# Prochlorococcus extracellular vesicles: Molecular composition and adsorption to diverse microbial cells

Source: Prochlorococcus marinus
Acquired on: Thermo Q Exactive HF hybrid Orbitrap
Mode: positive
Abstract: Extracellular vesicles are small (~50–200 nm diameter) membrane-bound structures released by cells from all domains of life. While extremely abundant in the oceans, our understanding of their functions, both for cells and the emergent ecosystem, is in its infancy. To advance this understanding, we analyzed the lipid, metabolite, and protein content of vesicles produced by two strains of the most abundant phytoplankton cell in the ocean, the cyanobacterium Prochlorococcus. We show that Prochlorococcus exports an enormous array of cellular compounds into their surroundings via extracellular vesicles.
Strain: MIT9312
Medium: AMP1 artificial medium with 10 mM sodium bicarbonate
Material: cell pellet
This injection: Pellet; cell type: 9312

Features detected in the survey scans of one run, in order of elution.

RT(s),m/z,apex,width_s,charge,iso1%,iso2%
712,769.751,3.4e5,6,2,70,-
712,157.074,3.3e5,23,-,-,-
712,533.657,2.5e5,9,-,-,-
712,147.113,2.0e5,16,-,-,-
712,706.174,1.6e5,5,-,-,-
712,438.620,1.6e5,5,2,49,-
712,202.071,1.6e5,10,-,-,-
712,229.191,1.3e5,119,-,-,-
712,794.186,1.1e5,17,2,86,-
712,203.053,1.1e5,17,-,-,-
712,400.244,1.1e5,14,-,-,-
712,702.178,1.1e5,4,-,-,-
712,169.046,1.1e5,39,-,-,-
712,111.069,1.0e5,9,-,-,-
712,195.088,9.6e4,15,-,-,-
712,865.246,9.2e4,5,2,121,-
712,575.142,9.1e4,4,-,-,-
712,103.098,9.0e4,32,-,-,-
713,854.263,5.5e5,7,1,50,31
713,280.150,4.9e5,7,-,-,-
713,694.188,3.0e5,7,2,72,-
713,144.077,2.1e5,33,-,-,-
713,275.072,1.7e5,7,-,-,-
713,598.693,1.6e5,7,-,-,-
713,832.292,1.6e5,5,-,-,-
713,709.682,1.3e5,10,-,-,-
713,866.747,1.1e5,5,-,-,-
713,141.085,1.1e5,18,-,-,-
713,805.178,9.3e4,5,-,-,-
714,242.223,2.8e5,51,-,-,-
714,383.077,2.8e5,20,-,-,-
714,712.156,2.7e5,11,-,-,-
714,534.127,2.6e5,7,-,-,-
714,607.642,2.0e5,7,2,102,-
714,683.205,1.8e5,6,2,88,-
714,523.131,1.7e5,6,2,63,-
714,702.679,1.5e5,5,-,-,-
714,812.140,1.2e5,17,-,-,-
714,692.654,1.2e5,5,2,108,-
714,180.062,1.1e5,16,-,-,-
714,870.239,9.4e4,7,-,-,-
714,210.098,7.7e4,11,-,-,-
715,697.146,2.7e5,9,-,-,-
715,608.642,2.4e5,7,2,44,-
715,184.083,2.3e5,8,-,-,-
715,94.547,1.9e5,6,-,-,-
715,778.699,1.3e5,4,2,152,-
715,767.715,1.3e5,5,-,-,-
715,703.145,1.0e5,6,-,-,-
715,596.657,9.3e4,6,-,-,-
715,103.052,5.9e4,4,-,-,-
716,659.199,4.8e5,8,1,33,21
716,270.148,1.1e5,32,-,-,-
716,178.098,9.5e4,72,-,-,-
717,175.108,5.7e5,12,-,-,-
717,240.109,2.9e5,11,-,-,-
717,128.953,2.2e5,5,-,-,-
717,370.052,2.1e5,12,-,-,-
717,851.192,1.6e5,7,1,61,-
717,411.066,1.6e5,13,-,-,-
717,157.109,1.1e5,20,-,-,-
717,213.094,9.0e4,7,-,-,-
718,828.222,2.8e5,7,1,45,17
718,850.192,1.5e5,7,-,-,-
718,268.250,1.2e5,25,-,-,-
718,123.075,1.1e5,124,-,-,-
718,866.168,6.2e4,4,-,-,-
718,859.208,5.7e4,5,-,-,-
718,517.093,4.4e5,9,1,34,-
718,244.165,3.7e5,17,-,-,-
718,188.067,3.2e5,18,-,-,-
718,559.158,2.9e5,8,1,17,-
718,86.061,2.8e5,76,-,-,-
718,115.087,2.5e5,35,-,-,-
718,173.081,1.5e5,6,-,-,-
718,664.146,1.5e5,7,-,-,-
718,357.063,1.1e5,8,-,-,-
718,881.179,1.0e5,5,-,-,-
718,142.120,9.5e4,21,-,-,-
718,571.184,5.7e4,5,-,-,-
719,175.071,4.0e5,10,-,-,-
719,577.197,2.8e5,18,1,20,-
719,151.098,2.7e5,241,-,-,-
719,440.118,1.6e5,8,-,-,-
719,102.034,1.3e5,13,-,-,-
720,128.082,4.4e5,185,-,-,-
720,275.098,4.2e5,18,-,-,-
720,308.091,3.8e5,10,-,-,-
720,107.061,2.9e5,16,-,-,-
720,95.044,2.7e5,281,-,-,-
720,340.099,2.6e5,9,-,-,-
720,272.171,2.6e5,16,-,-,-
720,126.055,2.2e5,31,-,-,-
720,235.080,2.1e5,23,-,-,-
720,398.041,1.9e5,10,-,-,-
720,443.082,1.6e5,8,-,-,-
721,227.034,6.3e5,18,-,-,-
721,189.087,4.3e5,19,-,-,-
721,299.072,2.0e5,10,-,-,-
721,612.191,1.3e5,8,-,-,-
721,528.171,7.0e4,8,-,-,-
721,112.040,5.8e4,14,-,-,-
721,504.081,5.6e4,7,-,-,-
722,594.400,5.5e5,15,1,35,-
722,147.596,4.5e5,14,-,-,-
722,148.527,4.3e5,14,-,-,-
722,679.098,2.6e5,12,1,61,-
722,349.033,2.5e5,9,-,-,-
722,508.088,2.5e5,11,-,-,-
722,447.347,2.3e5,17,-,-,-
722,351.033,1.8e5,8,-,-,-
722,560.633,1.6e5,10,-,-,-
722,571.618,1.5e5,4,-,-,-
722,88.113,1.3e5,5,-,-,-
722,269.064,1.2e5,7,-,-,-
722,129.668,1.0e5,11,-,-,-
722,130.434,5.8e4,10,-,-,-
722,80.050,5.8e4,10,-,-,-
722,667.616,5.5e4,7,-,-,-
723,131.047,4.3e5,14,-,-,-
723,172.073,2.3e5,29,-,-,-
723,224.044,1.7e5,18,-,-,-
723,294.093,7.0e4,8,-,-,-
723,650.138,7.0e4,9,-,-,-
724,480.114,4.4e5,11,-,-,-
724,677.098,3.4e5,9,-,-,-
724,332.562,3.3e5,7,-,-,-
724,380.079,2.9e5,16,-,-,-
724,85.042,2.8e5,15,-,-,-
724,170.042,2.5e5,13,-,-,-
724,82.066,1.7e5,7,-,-,-
724,103.052,5.9e4,4,-,-,-
725,229.067,3.7e5,19,-,-,-
725,502.083,3.5e5,12,1,32,-
725,611.189,2.9e5,11,-,-,-
725,146.082,2.2e5,20,-,-,-
725,359.148,2.1e5,16,-,-,-
725,226.038,2.0e5,8,-,-,-
725,686.095,1.8e5,6,-,-,-
725,802.183,1.7e5,11,1,61,29
725,582.106,1.4e5,4,1,41,-
725,570.619,1.3e5,10,2,93,-
725,498.093,1.3e5,5,-,-,-
725,497.093,1.1e5,9,2,96,-
725,846.120,1.0e5,9,-,-,-
725,848.122,1.0e5,9,-,-,-
725,421.130,9.8e4,7,-,-,-
725,849.119,9.3e4,7,-,-,-
725,509.090,9.0e4,11,-,-,-
725,85.052,5.8e4,9,-,-,-
726,194.085,4.3e5,32,1,16,-
726,248.113,3.6e5,10,-,-,-
726,780.211,3.0e5,10,1,62,41
726,476.121,2.2e5,8,2,30,-
726,833.137,1.9e5,10,1,76,-
726,243.006,1.6e5,13,-,-,-
726,355.041,1.4e5,12,-,-,-
726,208.075,1.4e5,19,-,-,-
726,206.102,1.3e5,12,-,-,-
726,847.123,1.2e5,8,-,-,-
726,337.054,1.0e5,13,-,-,-
727,192.024,4.2e5,15,-,-,-
727,270.094,2.8e5,20,-,-,-
727,678.100,2.8e5,11,-,-,-
727,649.136,2.5e5,9,-,-,-
727,671.106,2.2e5,10,1,50,43
727,486.607,2.1e5,6,1,43,-
727,357.026,1.8e5,9,-,-,-
727,559.633,1.6e5,7,2,111,-
727,180.098,1.5e5,12,-,-,-
728,475.121,3.6e5,11,2,49,-
728,693.077,1.6e5,9,1,35,54
728,456.171,1.5e5,8,-,-,-
728,104.107,1.5e5,15,-,-,-
728,582.605,1.3e5,7,-,-,-
728,207.078,1.2e5,17,-,-,-
728,274.090,1.2e5,7,-,-,-
728,124.059,9.5e4,13,-,-,-
728,202.071,8.9e4,10,-,-,-
728,230.102,8.9e4,7,-,-,-
728,276.101,8.6e4,11,-,-,-
728,143.120,8.4e4,82,-,-,-
728,412.579,7.8e4,7,-,-,-
729,128.071,1.5e5,19,-,-,-
729,236.073,1.1e5,15,-,-,-
729,111.044,7.2e4,23,-,-,-
729,126.077,6.8e4,60,-,-,-
730,233.038,3.9e5,23,-,-,-
730,434.188,2.9e5,12,-,-,-
730,641.112,2.1e5,5,1,59,49
730,306.130,1.6e5,12,-,-,-
730,336.053,1.6e5,14,-,-,-
730,361.047,1.4e5,8,-,-,-
730,94.547,1.1e5,9,-,-,-
730,294.060,1.1e5,19,-,-,-
730,308.040,8.5e4,9,-,-,-
730,208.133,7.3e4,74,-,-,-
730,187.098,5.5e4,50,-,-,-
730,472.090,4.7e5,7,1,39,30
730,292.063,3.0e5,21,-,-,-
730,619.143,1.9e5,5,1,49,-
730,148.097,1.6e5,316,-,-,-
730,494.072,1.1e5,6,-,-,-
730,293.064,1.0e5,8,-,-,-
730,663.082,9.7e4,4,-,-,-
730,264.090,9.2e4,19,-,-,-
730,273.148,8.5e4,13,-,-,-
730,321.079,8.3e4,7,-,-,-
730,231.083,8.1e4,8,-,-,-
730,488.068,7.9e4,4,-,-,-
730,154.072,6.9e4,51,-,-,-
730,235.036,6.3e4,9,-,-,-
730,263.106,6.3e4,11,-,-,-
732,450.121,1.9e5,8,1,32,-
732,241.080,5.6e4,8,-,-,-
732,627.096,1.5e5,5,-,-,-
732,605.127,1.2e5,6,-,-,-
732,291.029,6.6e4,7,-,-,-
733,325.049,5.9e5,9,1,18,14
733,249.108,4.7e5,13,-,-,-
733,304.069,3.0e5,11,-,-,-
733,305.064,2.4e5,11,-,-,-
733,366.063,1.7e5,8,-,-,-
733,319.045,1.4e5,10,-,-,-
733,203.114,1.2e5,10,-,-,-
733,480.056,1.2e5,7,-,-,-
733,388.045,7.9e4,7,-,-,-
733,347.031,7.0e4,9,-,-,-
733,629.097,5.8e4,4,-,-,-
733,228.207,5.6e4,55,-,-,-
734,458.074,3.3e5,9,1,44,29
734,220.101,1.5e5,12,-,-,-
734,164.093,8.7e4,26,-,-,-
735,591.112,1.5e5,8,-,-,-
735,613.081,1.4e5,7,-,-,-
735,343.011,8.2e4,18,-,-,-
735,202.090,7.8e4,28,-,-,-
735,474.052,6.8e4,6,-,-,-
735,333.015,6.6e4,9,-,-,-
735,157.061,6.1e4,11,-,-,-
735,746.118,5.4e4,5,-,-,-
736,178.009,2.7e5,12,-,-,-
736,436.105,1.5e5,8,-,-,-
736,228.028,8.7e4,12,-,-,-
736,215.051,8.6e4,12,-,-,-
737,88.040,3.9e5,11,-,-,-
737,219.023,3.7e5,17,-,-,-
737,444.059,3.6e5,8,1,42,29
737,278.047,2.6e5,16,-,-,-
737,422.089,2.0e5,7,-,-,-
737,218.077,2.0e5,10,-,-,-
737,221.041,1.7e5,10,-,-,-
737,158.092,1.6e5,17,-,-,-
737,272.017,1.4e5,12,-,-,-
737,577.096,1.4e5,7,1,52,37
737,228.991,1.4e5,11,-,-,-
737,322.037,1.2e5,16,-,-,-
737,599.064,1.1e5,7,-,-,-
737,313.031,9.4e4,9,-,-,-
737,466.040,9.2e4,9,-,-,-
737,460.036,9.1e4,7,-,-,-
737,323.002,8.2e4,9,-,-,-
737,296.057,7.5e4,18,-,-,-
737,274.013,6.8e4,9,-,-,-
737,181.014,6.4e4,9,-,-,-
737,370.058,6.1e4,7,-,-,-
737,95.024,6.0e4,153,-,-,-
737,143.154,6.0e4,45,-,-,-
737,96.081,5.8e4,116,-,-,-
737,327.010,5.5e4,5,-,-,-
738,254.045,3.7e5,11,-,-,-
738,177.051,3.4e5,12,-,-,-
738,305.029,1.9e5,9,-,-,-
738,352.048,1.2e5,12,-,-,-
738,332.112,1.0e5,9,-,-,-
738,500.132,9.9e4,11,-,-,-
738,270.018,7.8e4,9,-,-,-
738,321.066,5.7e4,5,-,-,-
738,414.048,5.6e4,7,-,-,-
738,157.028,5.6e4,9,-,-,-
738,179.049,5.5e4,11,-,-,-
738,368.025,5.4e4,6,-,-,-
739,177.100,2.6e5,9,-,-,-
739,256.078,1.3e5,10,-,-,-
739,213.018,8.1e4,9,-,-,-
739,175.108,6.8e4,19,-,-,-
739,280.045,5.9e4,14,-,-,-
740,116.071,6.5e5,10,-,-,-
740,115.087,4.9e5,11,-,-,-
740,214.059,3.8e5,9,-,-,-
740,114.055,3.1e5,9,-,-,-
740,141.066,2.0e5,17,-,-,-
740,486.117,2.0e5,7,1,43,26
740,133.097,1.8e5,10,-,-,-
740,160.074,1.1e5,9,-,-,-
740,220.067,9.1e4,11,-,-,-
740,333.107,8.4e4,6,-,-,-
740,188.093,6.0e4,116,-,-,-
740,260.049,5.8e4,14,-,-,-
740,272.295,5.7e4,122,-,-,-
741,331.110,4.9e5,9,-,-,-
741,280.125,4.1e5,11,-,-,-
741,353.092,2.6e5,9,1,21,-
741,345.125,2.0e5,11,-,-,-
741,154.990,1.8e5,137,-,-,-
741,373.168,1.7e5,8,-,-,-
741,387.191,1.5e5,9,-,-,-
741,196.017,1.1e5,65,-,-,-
741,342.094,7.0e4,5,-,-,-
741,282.123,6.9e4,9,-,-,-
741,279.048,6.5e4,16,-,-,-
741,255.076,6.4e4,9,-,-,-
741,394.106,6.3e4,6,-,-,-
741,294.025,6.3e4,16,-,-,-
741,217.067,6.3e4,11,-,-,-
741,528.175,6.2e4,5,-,-,-
741,508.098,6.1e4,8,-,-,-
741,384.037,6.0e4,18,-,-,-
741,307.096,5.7e4,9,-,-,-
741,347.087,5.4e4,4,-,-,-
742,665.100,2.3e5,10,1,36,-
744,87.092,4.2e5,5,-,-,-
744,277.013,1.4e5,19,-,-,-
744,297.089,9.7e4,9,-,-,-
744,217.989,7.4e4,16,-,-,-
745,234.108,9.5e4,14,-,-,-
745,336.038,7.1e4,14,-,-,-
747,124.038,7.1e4,111,-,-,-
748,245.113,2.0e5,18,-,-,-
748,339.065,6.7e4,21,-,-,-
749,101.108,1.6e5,77,-,-,-
749,246.029,7.1e4,9,-,-,-
750,505.226,6.0e4,10,-,-,-
750,246.079,4.2e5,46,1,14,-
750,227.081,2.6e5,10,-,-,-
750,277.053,1.2e5,10,-,-,-
750,226.047,9.7e4,10,-,-,-
750,336.052,9.6e4,52,1,38,-
750,267.061,8.6e4,9,-,-,-
750,292.029,6.1e4,57,-,-,-
752,167.068,2.9e5,115,-,-,-
752,173.030,8.1e4,11,-,-,-
752,357.027,7.8e4,50,-,-,-
754,233.038,3.2e5,52,1,15,19
754,205.082,1.5e5,11,-,-,-
754,296.030,6.5e4,9,-,-,-
755,292.063,2.0e5,53,1,33,-
755,251.051,8.1e4,9,-,-,-
755,449.147,7.4e4,67,-,-,-
755,349.019,6.3e4,49,-,-,-
756,291.029,1.9e5,52,-,-,-
756,209.052,1.3e5,101,-,-,-
756,232.004,1.0e5,45,-,-,-
756,308.064,6.8e4,11,-,-,-
757,276.119,2.6e5,10,-,-,-
757,108.081,7.5e4,615,-,-,-
757,308.040,6.1e4,62,-,-,-
758,289.995,6.1e4,60,-,-,-
759,312.041,3.6e5,96,-,-,-
759,306.130,1.0e5,10,-,-,-
760,277.044,7.6e4,13,-,-,-
761,138.055,1.2e5,14,-,-,-
761,169.046,9.6e4,113,-,-,-
761,186.076,8.0e4,12,-,-,-
761,528.354,6.9e4,107,-,-,-
761,422.036,5.8e4,7,-,-,-
762,608.089,6.0e5,10,1,21,-
762,625.116,1.7e5,9,-,-,-
762,630.057,1.6e5,10,1,44,-
762,120.056,6.2e4,114,-,-,-
763,202.180,2.7e5,5,-,-,-
763,204.087,1.8e5,12,-,-,-
763,198.010,1.4e5,95,-,-,-
763,113.108,1.3e5,9,-,-,-
763,305.146,8.9e4,10,-,-,-
763,183.124,6.6e4,7,-,-,-
763,205.108,5.6e4,109,-,-,-
765,231.098,1.1e5,12,-,-,-
766,325.043,5.7e5,11,1,11,-
766,388.039,3.8e5,10,1,23,15
766,410.021,8.8e4,10,-,-,-
766,152.039,6.5e4,101,-,-,-
766,294.060,5.8e4,50,-,-,-
767,180.087,2.1e5,10,-,-,-
767,180.061,5.7e4,111,-,-,-
768,193.063,1.2e5,111,-,-,-
768,164.093,9.9e4,6,-,-,-
768,189.062,8.7e4,108,-,-,-
770,315.059,1.8e5,11,-,-,-
770,250.093,1.2e5,13,-,-,-
770,137.065,1.0e5,83,-,-,-
771,221.128,6.9e4,73,-,-,-
771,143.011,5.8e4,108,-,-,-
772,140.021,1.1e5,113,-,-,-
772,298.088,9.6e4,10,-,-,-
772,462.141,7.6e4,13,-,-,-
773,298.097,2.5e5,14,-,-,-
773,275.091,9.4e4,96,-,-,-
773,245.186,6.3e4,110,-,-,-
774,292.114,1.6e5,8,-,-,-
